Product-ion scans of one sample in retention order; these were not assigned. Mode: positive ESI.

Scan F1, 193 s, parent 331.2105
    331.209 | 100
    149.058 | 50
    329.190 | 16
    166.086 | 11
    150.062 | 8
    211.104 | 7
    275.033 | 7
    233.072 | 6
    265.053 | 6
    249.064 | 6
    193.133 | 6
    259.073 | 6
    177.047 | 6
    243.126 | 5
    269.191 | 5
    137.071 | 5
    212.093 | 5
    209.110 | 5
    301.101 | 5
    147.080 | 5
    195.100 | 4
    329.676 | 4

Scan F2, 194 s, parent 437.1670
    437.171 | 100
    420.144 | 14
    378.096 | 14
    379.103 | 8
    363.069 | 7
    318.045 | 7
    332.076 | 7
    337.077 | 7
    157.050 | 6
    416.276 | 6
    163.040 | 6
    334.096 | 5
    300.137 | 5
    327.964 | 5
    371.871 | 5
    417.181 | 5
    194.101 | 5
    298.977 | 5
    344.885 | 5
    421.156 | 5
    426.976 | 5
    111.022 | 5

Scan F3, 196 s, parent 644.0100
    644.011 | 100
    602.018 | 25
    640.998 | 14
    622.029 | 9
    271.120 | 7
    494.998 | 5
    291.162 | 5
    298.104 | 5
    437.981 | 5
    162.055 | 5
    201.131 | 5
    460.933 | 5
    281.064 | 5
    501.527 | 5
    642.313 | 5
    250.089 | 4
    419.173 | 4
    641.389 | 4
    215.140 | 4
    248.929 | 4
    333.001 | 4
    348.950 | 4

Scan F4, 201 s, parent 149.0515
    105.044 | 100
    125.048 | 100
    132.003 | 96
    105.017 | 70

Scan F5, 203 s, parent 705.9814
    644.007 | 100
    645.024 | 18
    705.981 | 18
    602.024 | 15
    177.055 | 11
    643.905 | 11
    301.179 | 10
    283.104 | 10
    226.968 | 9
    177.032 | 9
    355.124 | 9
    568.139 | 8
    620.344 | 8
    137.063 | 8
    486.150 | 8
    625.070 | 8
    653.211 | 8
    172.001 | 7
    287.943 | 7
    289.934 | 7
    347.095 | 7
    180.098 | 7

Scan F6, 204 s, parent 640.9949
    640.999 | 100
    602.022 | 58
    163.039 | 54
    582.023 | 36
    334.016 | 32
    136.087 | 31
    329.995 | 30
    581.990 | 30
    495.203 | 27
    352.015 | 25
    94.934 | 24
    287.922 | 24
    295.180 | 24
    514.153 | 24
    300.165 | 23
    511.591 | 23
    620.185 | 23
    351.971 | 22
    383.010 | 22
    415.983 | 22
    497.938 | 22
    575.960 | 22

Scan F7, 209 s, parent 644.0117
    644.012 | 100
    641.007 | 9
    641.493 | 6
    355.144 | 6
    642.508 | 5
    622.025 | 4
    386.104 | 4
    641.183 | 4
    227.035 | 4
    235.102 | 4
    542.808 | 4
    309.073 | 4
    358.180 | 4
    602.045 | 4
    604.662 | 4
    407.061 | 4
    427.195 | 4
    465.039 | 4
    641.699 | 4
    641.920 | 4
    223.055 | 3
    456.994 | 3

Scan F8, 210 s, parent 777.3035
    463.186 | 100
    464.184 | 24
    463.145 | 12
    465.192 | 8
    484.156 | 7
    529.179 | 7
    302.891 | 7
    544.711 | 7
    571.131 | 7
    375.696 | 6
    456.928 | 6
    563.965 | 6
    250.010 | 6
    396.006 | 6
    273.030 | 6
    768.922 | 6
    333.206 | 5
    415.132 | 5
    462.266 | 5
    463.100 | 5
    555.003 | 5
    336.185 | 5

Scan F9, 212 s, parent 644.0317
    602.020 | 100
    641.512 | 49
    640.987 | 42
    254.164 | 30
    262.977 | 30
    641.108 | 28
    268.995 | 28
    413.194 | 28
    639.970 | 28
    380.158 | 25
    620.661 | 24
    237.037 | 23
    393.963 | 23
    423.190 | 23
    604.026 | 23
    520.227 | 22
    147.113 | 22
    237.126 | 22
    279.024 | 22
    301.101 | 22
    204.971 | 21
    437.950 | 21

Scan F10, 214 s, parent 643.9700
    640.996 | 100
    643.963 | 82
    641.494 | 34
    417.135 | 33
    377.034 | 32
    554.114 | 32
    209.934 | 31
    514.861 | 31
    442.677 | 30
    641.368 | 30
    135.120 | 28
    353.064 | 27
    627.670 | 27
    535.110 | 26
    588.470 | 26
    600.745 | 26
    610.206 | 26
    383.239 | 25
    538.005 | 25
    540.871 | 25
    181.089 | 24
    224.962 | 24

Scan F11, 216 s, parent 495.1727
    130.064 | 100
    474.277 | 11
    203.055 | 9
    336.079 | 9
    359.062 | 8
    177.054 | 8
    301.126 | 8
    414.030 | 8
    384.732 | 7
    88.037 | 7
    256.999 | 7
    184.072 | 6
    253.251 | 6
    313.137 | 6
    337.019 | 6
    422.955 | 6
    456.116 | 6
    487.293 | 6
    298.969 | 6
    337.135 | 6
    476.823 | 6
    243.216 | 6

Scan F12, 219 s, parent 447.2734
    447.271 | 100
    341.721 | 12
    147.060 | 10
    201.159 | 10
    287.039 | 9
    373.196 | 9
    299.123 | 9
    86.098 | 9
    444.300 | 9
    430.303 | 8
    412.250 | 8
    419.010 | 8
    431.262 | 8
    445.280 | 8
    206.922 | 8
    243.131 | 8
    408.430 | 8
    147.044 | 7
    214.948 | 7
    224.984 | 7
    269.082 | 7
    281.100 | 7

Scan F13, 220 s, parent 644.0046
    644.012 | 100
    641.000 | 15
    602.025 | 9
    622.038 | 7
    543.106 | 6
    641.305 | 6
    641.996 | 6
    576.825 | 5
    631.002 | 5
    402.140 | 5
    518.774 | 5
    140.071 | 5
    291.016 | 5
    306.988 | 5
    180.102 | 4
    253.008 | 4
    640.234 | 4
    640.303 | 4
    314.991 | 4
    470.255 | 4
    419.176 | 4
    434.665 | 4

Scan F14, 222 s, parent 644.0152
    644.013 | 100
    641.003 | 13
    602.025 | 10
    327.145 | 7
    249.073 | 6
    437.980 | 6
    453.074 | 6
    122.061 | 5
    183.070 | 5
    206.972 | 5
    234.984 | 5
    374.996 | 5
    586.106 | 5
    641.490 | 5
    284.056 | 4
    156.079 | 4
    261.133 | 4
    283.019 | 4
    439.091 | 4
    584.164 | 4
    191.009 | 4
    577.984 | 4

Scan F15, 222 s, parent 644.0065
    644.011 | 100
    640.999 | 15
    602.028 | 10
    473.144 | 7
    641.496 | 7
    622.033 | 6
    277.014 | 6
    384.987 | 5
    409.260 | 5
    222.951 | 5
    386.753 | 5
    250.089 | 4
    355.852 | 4
    357.165 | 4
    478.197 | 4
    523.257 | 4
    172.155 | 4
    402.812 | 4
    386.156 | 4
    450.507 | 4
    515.114 | 4
    538.007 | 4

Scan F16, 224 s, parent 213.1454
    213.146 | 100
    125.983 | 14
    182.126 | 11
    98.103 | 9
    211.095 | 9
    143.989 | 9
    205.074 | 9
    149.134 | 8
    158.934 | 8
    211.047 | 8
    198.112 | 8
    107.082 | 7
    85.039 | 6
    179.098 | 5

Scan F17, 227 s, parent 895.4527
    355.263 | 100
    373.275 | 63
    571.348 | 38
    356.269 | 18
    374.276 | 17
    391.288 | 12
    163.059 | 11
    734.386 | 8
    733.392 | 7
    217.071 | 5
    241.191 | 5
    325.116 | 5
    644.027 | 5
    409.288 | 5
    338.107 | 5
    427.307 | 4
    182.152 | 4
    337.257 | 4
    572.349 | 4
    554.342 | 4
    163.036 | 4
    181.048 | 4

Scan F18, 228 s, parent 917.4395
    917.442 | 100
    900.829 | 15
    162.054 | 13
    861.377 | 13
    355.253 | 12
    883.272 | 11
    385.068 | 9
    813.369 | 9
    87.045 | 8
    572.347 | 8
    651.000 | 8
    657.617 | 8
    350.121 | 8
    517.627 | 8
    341.929 | 8
    495.135 | 8
    497.220 | 8
    682.425 | 8
    736.137 | 8
    789.966 | 8
    346.008 | 7
    452.833 | 7

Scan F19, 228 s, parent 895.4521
    355.265 | 100
    373.271 | 65
    571.343 | 45
    391.288 | 38
    356.269 | 25
    572.346 | 18
    374.278 | 11
    427.320 | 9
    409.299 | 9
    163.062 | 8
    392.280 | 8
    373.228 | 8
    242.059 | 8
    259.170 | 8
    84.059 | 7
    884.877 | 7
    248.085 | 7
    734.372 | 7
    488.165 | 7
    665.056 | 7
    726.135 | 7
    733.427 | 7

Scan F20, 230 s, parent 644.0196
    644.011 | 100
    641.003 | 10
    602.010 | 10
    642.004 | 5
    268.982 | 5
    278.107 | 4
    263.940 | 4
    229.179 | 4
    254.930 | 4
    455.010 | 4
    622.032 | 4
    220.008 | 4
    424.034 | 4
    86.093 | 3
    137.061 | 3
    148.080 | 3
    315.125 | 3
    343.181 | 3
    641.223 | 3
    219.136 | 3
    335.089 | 3
    489.304 | 3

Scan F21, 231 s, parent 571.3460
    355.261 | 100
    373.270 | 69
    374.271 | 36
    356.266 | 25
    145.104 | 12
    215.176 | 12
    507.129 | 11
    129.102 | 10
    209.135 | 10
    279.120 | 9
    391.278 | 9
    275.975 | 9
    569.317 | 8
    135.115 | 8
    509.182 | 8
    132.103 | 8
    219.092 | 8
    352.180 | 8
    385.191 | 8
    531.567 | 8
    136.059 | 7
    176.910 | 7

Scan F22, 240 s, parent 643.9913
    641.004 | 100
    163.044 | 67
    224.185 | 33
    397.311 | 33
    477.958 | 32
    361.283 | 31
    391.240 | 30
    307.157 | 29
    480.203 | 28
    431.302 | 27
    458.263 | 27
    589.925 | 27
    641.248 | 27
    161.005 | 26
    252.186 | 26
    427.293 | 26
    523.006 | 26
    177.018 | 25
    317.063 | 25
    349.215 | 25
    356.895 | 25
    495.153 | 25

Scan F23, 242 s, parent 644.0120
    644.014 | 100
    641.005 | 13
    641.495 | 11
    331.140 | 8
    194.121 | 7
    394.091 | 7
    466.249 | 7
    559.204 | 7
    627.369 | 7
    433.327 | 6
    393.981 | 6
    425.974 | 6
    247.912 | 6
    641.368 | 6
    284.993 | 6
    602.017 | 6
    627.798 | 6
    254.148 | 5
    432.262 | 5
    511.232 | 5
    195.090 | 5
    200.064 | 5

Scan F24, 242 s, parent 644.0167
    644.012 | 100
    641.007 | 13
    602.015 | 8
    433.322 | 5
    145.024 | 5
    397.308 | 4
    582.011 | 4
    641.469 | 4
    559.715 | 4
    641.515 | 4
    272.169 | 4
    479.141 | 4
    599.864 | 4
    296.875 | 4
    353.191 | 4
    632.800 | 4
    536.195 | 4
    610.311 | 4
    466.016 | 4
    582.049 | 4
    602.869 | 4
    628.199 | 4

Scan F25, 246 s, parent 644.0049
    644.010 | 100
    641.011 | 8
    610.500 | 7
    228.110 | 7
    391.016 | 7
    607.023 | 7
    457.995 | 7
    642.372 | 7
    337.130 | 6
    542.361 | 6
    254.932 | 6
    602.026 | 6
    391.964 | 6
    396.970 | 6
    468.218 | 6
    252.898 | 5
    245.184 | 5
    279.012 | 5
    447.271 | 5
    570.208 | 5
    634.119 | 5
    328.973 | 5

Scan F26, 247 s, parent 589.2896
    343.167 | 100
    346.193 | 50
    464.216 | 45
    466.230 | 35
    467.238 | 21
    465.224 | 21
    406.217 | 20
    213.102 | 19
    587.288 | 18
    344.168 | 15
    348.206 | 14
    392.204 | 13
    179.977 | 12
    475.999 | 12
    393.199 | 12
    349.192 | 11
    573.359 | 11
    489.269 | 11
    413.697 | 11
    276.075 | 10
    315.225 | 10
    479.436 | 10

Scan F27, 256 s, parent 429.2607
    429.264 | 100
    84.082 | 8
    427.199 | 8
    300.688 | 6
    133.016 | 5
    177.018 | 5
    394.310 | 5
    80.950 | 5
    199.071 | 5
    388.339 | 5
    413.351 | 5
    176.051 | 5
    280.038 | 5
    312.250 | 5
    229.216 | 5
    414.195 | 5
    427.262 | 5
    369.219 | 4
    99.988 | 4
    197.010 | 4
    323.799 | 4
    223.168 | 4

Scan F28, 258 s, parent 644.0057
    644.013 | 100
    641.019 | 10
    641.513 | 8
    599.094 | 8
    536.371 | 7
    602.028 | 7
    296.274 | 6
    381.708 | 6
    500.320 | 5
    330.159 | 5
    271.212 | 5
    488.432 | 5
    190.089 | 5
    289.151 | 5
    361.262 | 5
    466.912 | 5
    261.927 | 5
    362.160 | 5
    530.296 | 5
    325.224 | 4
    126.067 | 4
    177.051 | 4

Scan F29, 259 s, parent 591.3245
    343.163 | 100
    589.296 | 34
    344.172 | 29
    588.292 | 19
    467.242 | 11
    464.220 | 10
    589.245 | 9
    111.075 | 8
    188.110 | 8
    299.136 | 8
    451.218 | 8
    540.611 | 8
    183.120 | 8
    466.249 | 8
    301.152 | 7
    470.197 | 7
    224.917 | 7
    233.946 | 7
    465.224 | 7
    204.034 | 7
    556.252 | 7
    581.026 | 7

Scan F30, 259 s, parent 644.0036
    644.011 | 100
    602.017 | 17
    641.015 | 9
    544.131 | 6
    257.967 | 6
    343.687 | 6
    187.027 | 6
    211.149 | 6
    551.671 | 6
    462.083 | 5
    439.182 | 5
    268.923 | 5
    421.436 | 5
    517.668 | 5
    537.279 | 5
    212.151 | 5
    421.052 | 5
    640.079 | 5
    278.011 | 5
    307.012 | 5
    350.047 | 5
    546.968 | 5

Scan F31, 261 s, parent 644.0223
    414.154 | 100
    602.026 | 96
    368.680 | 71
    305.715 | 69
    335.984 | 69
    412.180 | 65
    517.991 | 65
    517.236 | 61
    641.993 | 59
    572.328 | 57
    601.990 | 57
    251.169 | 55
    205.020 | 53
    205.081 | 53
    246.075 | 53
    388.990 | 51
    479.040 | 51
    641.197 | 51
    175.111 | 49
    237.118 | 49
    323.031 | 49
    602.212 | 49

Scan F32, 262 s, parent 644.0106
    644.003 | 100
    641.007 | 21
    602.017 | 12
    344.838 | 11
    510.900 | 11
    263.092 | 10
    440.052 | 9
    571.899 | 9
    601.958 | 9
    357.973 | 9
    332.146 | 9
    602.057 | 9
    587.289 | 9
    252.114 | 8
    562.620 | 8
    204.085 | 8
    239.128 | 8
    517.215 | 8
    546.633 | 8
    237.995 | 8
    313.134 | 7
    391.221 | 7

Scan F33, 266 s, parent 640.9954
    602.027 | 100
    396.291 | 58
    285.134 | 52
    343.409 | 50
    390.128 | 50
    639.318 | 50
    169.031 | 48
    254.198 | 44
    262.986 | 44
    549.847 | 44
    559.559 | 44
    256.860 | 42
    484.789 | 42
    293.064 | 41
    401.043 | 41
    245.939 | 39
    535.442 | 38
    588.319 | 38
    257.102 | 36
    594.205 | 36
    86.082 | 34
    168.037 | 34

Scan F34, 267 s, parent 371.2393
    371.237 | 100
    355.259 | 33
    349.003 | 22
    358.010 | 22
    247.935 | 21
    356.260 | 19
    243.941 | 16
    261.125 | 14
    161.135 | 13
    228.984 | 11
    175.148 | 11
    279.157 | 9
    338.713 | 9
    235.160 | 9
    286.988 | 9
    304.059 | 9
    362.125 | 9
    133.065 | 9
    210.029 | 9
    351.001 | 9
    227.172 | 9
    299.231 | 9

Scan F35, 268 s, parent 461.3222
    461.322 | 100
    375.663 | 10
    301.158 | 9
    399.716 | 8
    248.148 | 8
    115.057 | 7
    319.195 | 6
    363.986 | 6
    213.164 | 6
    392.960 | 6
    200.028 | 5
    364.150 | 5
    395.033 | 5
    402.025 | 5
    142.064 | 5
    268.171 | 5
    109.062 | 5
    379.021 | 5
    443.286 | 5
    190.022 | 5
    200.054 | 5
    215.003 | 5

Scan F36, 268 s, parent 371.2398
    371.237 | 100
    349.006 | 27
    358.009 | 25
    355.259 | 18
    298.979 | 14
    243.940 | 13
    245.935 | 13
    237.105 | 13
    247.934 | 13
    311.952 | 13
    338.725 | 12
    332.057 | 12
    133.095 | 11
    277.898 | 11
    348.085 | 11
    355.931 | 11
    369.344 | 11
    150.164 | 10
    353.224 | 10
    177.164 | 10
    360.009 | 10
    105.067 | 9

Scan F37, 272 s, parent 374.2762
    355.264 | 100
    356.266 | 32
    213.164 | 14
    374.277 | 13
    239.179 | 10
    145.101 | 8
    159.117 | 8
    357.266 | 7
    227.177 | 7
    245.157 | 6
    211.147 | 6
    199.147 | 6
    185.131 | 6
    337.251 | 6
    254.202 | 5
    255.207 | 5
    273.187 | 4
    227.140 | 4
    131.084 | 4
    209.133 | 4
    319.247 | 4
    135.115 | 4

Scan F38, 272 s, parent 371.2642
    355.262 | 100
    356.264 | 13
    239.180 | 13
    213.163 | 8
    145.099 | 7
    199.149 | 7
    245.152 | 7
    337.251 | 6
    159.118 | 5
    247.169 | 5
    227.144 | 5
    131.086 | 4
    185.133 | 4
    254.201 | 4
    273.183 | 4
    227.181 | 4
    319.245 | 3
    119.085 | 3
    157.104 | 3

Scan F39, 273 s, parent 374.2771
    355.263 | 100
    356.267 | 31
    239.179 | 12
    374.277 | 10
    245.153 | 7
    254.204 | 7
    159.116 | 6
    213.164 | 6
    199.148 | 6
    145.100 | 5
    337.253 | 5
    227.180 | 5
    185.133 | 4
    357.270 | 4
    273.186 | 4
    171.116 | 4
    255.210 | 3
    147.117 | 3
    119.085 | 3
    319.241 | 3

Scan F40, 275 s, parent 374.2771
    355.263 | 100
    356.266 | 34
    374.277 | 12
    239.179 | 8
    145.101 | 6
    159.116 | 6
    245.153 | 6
    199.147 | 5
    254.204 | 5
    213.164 | 5
    227.181 | 5
    337.253 | 5
    273.186 | 4
    147.117 | 3

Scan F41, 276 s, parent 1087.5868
    231.124 | 100
    213.111 | 45
    377.184 | 34
    341.165 | 17
    670.306 | 15
    1082.249 | 11
    239.085 | 11
    255.235 | 11
    461.556 | 9
    419.296 | 8
    257.098 | 8
    145.048 | 8
    366.281 | 7
    1055.680 | 7
    430.105 | 6
    931.126 | 6
    207.114 | 6
    291.130 | 6
    1084.618 | 6
    111.045 | 6
    256.233 | 6
    323.072 | 6

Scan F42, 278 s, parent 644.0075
    644.009 | 100
    121.028 | 12
    640.992 | 12
    622.072 | 11
    561.053 | 10
    160.031 | 10
    443.069 | 8
    327.000 | 8
    348.097 | 8
    329.072 | 7
    254.150 | 7
    441.156 | 7
    454.278 | 7
    270.903 | 7
    429.009 | 7
    515.090 | 7
    565.609 | 7
    343.024 | 7
    600.129 | 7
    258.936 | 6
    141.077 | 6
    467.133 | 6

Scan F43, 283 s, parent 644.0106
    644.008 | 100
    539.295 | 14
    640.995 | 11
    432.926 | 11
    86.097 | 10
    562.000 | 9
    247.130 | 8
    642.199 | 8
    430.267 | 8
    231.038 | 7
    341.139 | 7
    140.072 | 7
    336.046 | 7
    363.082 | 7
    481.542 | 7
    521.976 | 7
    555.650 | 7
    390.702 | 7
    535.587 | 7
    336.156 | 7
    125.030 | 6
    282.964 | 6

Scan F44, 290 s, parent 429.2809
    429.281 | 100
    285.803 | 13
    378.908 | 13
    193.018 | 12
    413.184 | 12
    189.113 | 11
    219.048 | 11
    366.706 | 11
    215.998 | 9
    226.961 | 9
    273.029 | 9
    317.172 | 9
    335.169 | 9
    235.024 | 9
    315.110 | 9
    411.333 | 9
    220.038 | 8
    223.151 | 8
    159.011 | 8
    162.018 | 8
    81.068 | 8
    279.178 | 8

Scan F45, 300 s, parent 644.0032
    581.285 | 100
    622.015 | 98
    602.018 | 83
    330.001 | 79
    472.109 | 79
    622.066 | 72
    475.280 | 70
    469.198 | 68
    573.077 | 68
    617.925 | 68
    251.075 | 66
    214.927 | 64
    235.174 | 64
    199.166 | 62
    341.846 | 62
    376.848 | 60
    390.742 | 57
    585.781 | 57
    136.006 | 55
    290.988 | 53
    311.081 | 53
    566.175 | 53

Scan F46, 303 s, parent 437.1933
    437.196 | 100
    435.240 | 4
    249.014 | 4
    392.979 | 3
    399.075 | 3
    299.136 | 3
    324.010 | 3
    95.040 | 3
    120.997 | 3
    149.054 | 3
    169.038 | 3
    408.986 | 3
    428.422 | 3
    99.044 | 3
    209.078 | 3
    287.085 | 3
    420.204 | 3
    386.996 | 3
    286.119 | 2
    176.050 | 2
    177.058 | 2
    262.042 | 2

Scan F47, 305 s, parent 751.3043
    437.192 | 100
    438.190 | 26
    396.202 | 10
    706.134 | 9
    592.768 | 9
    622.044 | 9
    644.004 | 9
    439.193 | 9
    318.325 | 8
    79.052 | 8
    159.004 | 8
    332.907 | 8
    391.034 | 7
    500.928 | 7
    176.100 | 7
    455.993 | 7
    361.100 | 6
    615.025 | 6
    490.838 | 6
    212.107 | 6
    426.134 | 6
    563.039 | 6

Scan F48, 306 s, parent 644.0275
    641.298 | 100
    642.289 | 75
    144.087 | 64
    555.915 | 58
    590.524 | 56
    476.672 | 53
    606.999 | 53
    187.116 | 51
    200.003 | 51
    286.068 | 49
    317.060 | 47
    380.096 | 47
    274.982 | 45
    393.978 | 45
    642.226 | 45
    203.052 | 44
    270.106 | 44
    432.304 | 44
    558.256 | 44
    565.110 | 44
    175.129 | 42
    499.005 | 42

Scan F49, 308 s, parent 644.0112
    644.010 | 100
    534.951 | 10
    218.958 | 10
    567.243 | 10
    624.334 | 10
    292.966 | 9
    501.023 | 9
    507.865 | 9
    142.938 | 9
    432.927 | 9
    317.069 | 9
    381.838 | 9
    303.257 | 8
    329.156 | 8
    340.058 | 8
    462.987 | 8
    641.866 | 8
    642.315 | 8
    258.941 | 8
    360.144 | 8
    489.313 | 8
    327.169 | 7

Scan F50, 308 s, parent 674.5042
    674.499 | 100
    538.521 | 43
    117.088 | 38
    657.487 | 37
    153.088 | 29
    184.073 | 26
    448.165 | 23
    258.976 | 23
    207.214 | 22
    576.634 | 22
    131.077 | 21
    625.955 | 21
    120.084 | 19
    185.160 | 19
    536.499 | 19
    266.213 | 19
    379.690 | 19
    604.918 | 18
    622.021 | 18
    241.117 | 17
    268.268 | 17
    350.178 | 17

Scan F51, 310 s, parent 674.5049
    674.507 | 100
    291.220 | 23
    657.490 | 20
    184.070 | 17
    538.508 | 16
    337.101 | 13
    625.225 | 13
    176.133 | 13
    175.137 | 11
    597.219 | 11
    586.004 | 10
    463.276 | 10
    306.048 | 10
    669.999 | 10
    498.495 | 9
    383.009 | 9
    86.097 | 9
    407.271 | 9
    506.768 | 9
    343.173 | 8
    371.005 | 8
    505.260 | 8

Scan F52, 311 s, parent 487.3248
    487.330 | 100
    429.205 | 14
    469.863 | 14
    465.228 | 13
    163.120 | 13
    217.267 | 12
    412.218 | 12
    438.259 | 12
    250.978 | 11
    456.027 | 11
    409.446 | 10
    484.248 | 10
    333.120 | 10
    176.023 | 9
    394.183 | 9
    418.239 | 9
    440.849 | 9
    447.218 | 9
    117.080 | 8
    292.160 | 8
    397.228 | 8
    200.027 | 8

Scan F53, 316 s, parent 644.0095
    644.009 | 100
    641.009 | 26
    322.036 | 11
    619.077 | 11
    219.115 | 11
    240.129 | 11
    641.263 | 11
    199.073 | 10
    421.168 | 10
    641.656 | 10
    465.258 | 9
    499.211 | 9
    521.108 | 9
    477.993 | 9
    487.298 | 9
    425.346 | 9
    294.968 | 8
    175.147 | 8
    579.987 | 8
    641.508 | 8
    261.070 | 8
    512.254 | 8

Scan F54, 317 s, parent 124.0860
    124.087 | 100
    107.062 | 6

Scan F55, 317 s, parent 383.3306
    383.335 | 100
    365.322 | 22
    215.176 | 17
    122.103 | 14
    127.114 | 14
    147.117 | 14
    325.143 | 13
    117.070 | 12
    145.102 | 12
    149.129 | 12
    331.208 | 12
    177.133 | 11
    187.151 | 11
    265.973 | 11
    185.136 | 10
    359.015 | 10
    380.729 | 10
    201.161 | 9
    316.934 | 9
    279.197 | 9
    143.034 | 8
    189.160 | 8

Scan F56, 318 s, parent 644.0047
    644.014 | 100
    641.275 | 15
    573.738 | 11
    184.077 | 11
    151.039 | 8
    307.914 | 8
    518.010 | 8
    641.040 | 8
    564.576 | 7
    187.108 | 7
    215.999 | 7
    640.984 | 7
    641.828 | 7
    129.105 | 6
    83.087 | 6
    131.048 | 6
    241.053 | 6
    479.025 | 6
    599.148 | 6
    287.032 | 6
    301.121 | 6
    345.967 | 6

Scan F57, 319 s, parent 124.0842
    124.087 | 100
    84.960 | 7
    108.958 | 3
    107.061 | 2

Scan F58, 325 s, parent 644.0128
    644.005 | 100
    185.037 | 16
    207.004 | 14
    317.056 | 13
    641.007 | 12
    165.098 | 12
    258.198 | 12
    172.113 | 12
    290.147 | 11
    218.197 | 11
    480.199 | 11
    599.076 | 10
    297.119 | 9
    510.607 | 9
    215.130 | 9
    311.172 | 9
    312.990 | 9
    600.852 | 9
    530.213 | 9
    246.999 | 8
    189.161 | 8
    315.046 | 8

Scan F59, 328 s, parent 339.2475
    337.103 | 100
    339.247 | 14
    337.059 | 14
    217.833 | 7
    336.830 | 6
    167.112 | 5
    205.892 | 5
    328.086 | 5
    158.929 | 5
    192.121 | 5
    139.085 | 5
    167.048 | 5
    220.935 | 5
    287.688 | 5
    317.169 | 5
    178.095 | 4
    278.039 | 4
    296.154 | 4
    95.012 | 4
    258.178 | 4
    130.072 | 4
    153.156 | 4

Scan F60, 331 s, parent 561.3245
    561.325 | 100
    341.908 | 10
    300.157 | 10
    558.335 | 10
    123.107 | 10
    283.204 | 10
    473.913 | 10
    219.910 | 9
    342.997 | 9
    515.306 | 9
    548.028 | 9
    104.104 | 7
    362.413 | 7
    510.294 | 7
    329.960 | 7
    489.237 | 7
    164.006 | 7
    174.931 | 7
    203.176 | 7
    269.719 | 7
    466.080 | 7
    539.760 | 7

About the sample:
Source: Homo sapiens
MS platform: impact
Study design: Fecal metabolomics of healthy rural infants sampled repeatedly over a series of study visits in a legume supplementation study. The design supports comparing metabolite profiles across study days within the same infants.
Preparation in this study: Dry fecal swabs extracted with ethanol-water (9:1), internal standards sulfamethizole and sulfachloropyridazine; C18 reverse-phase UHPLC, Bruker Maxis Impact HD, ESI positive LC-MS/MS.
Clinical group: healthy
Time: day 12
Method: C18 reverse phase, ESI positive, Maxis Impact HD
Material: feces
Extract: ethanol-water (9:1)
Study: Malawi Legume Study
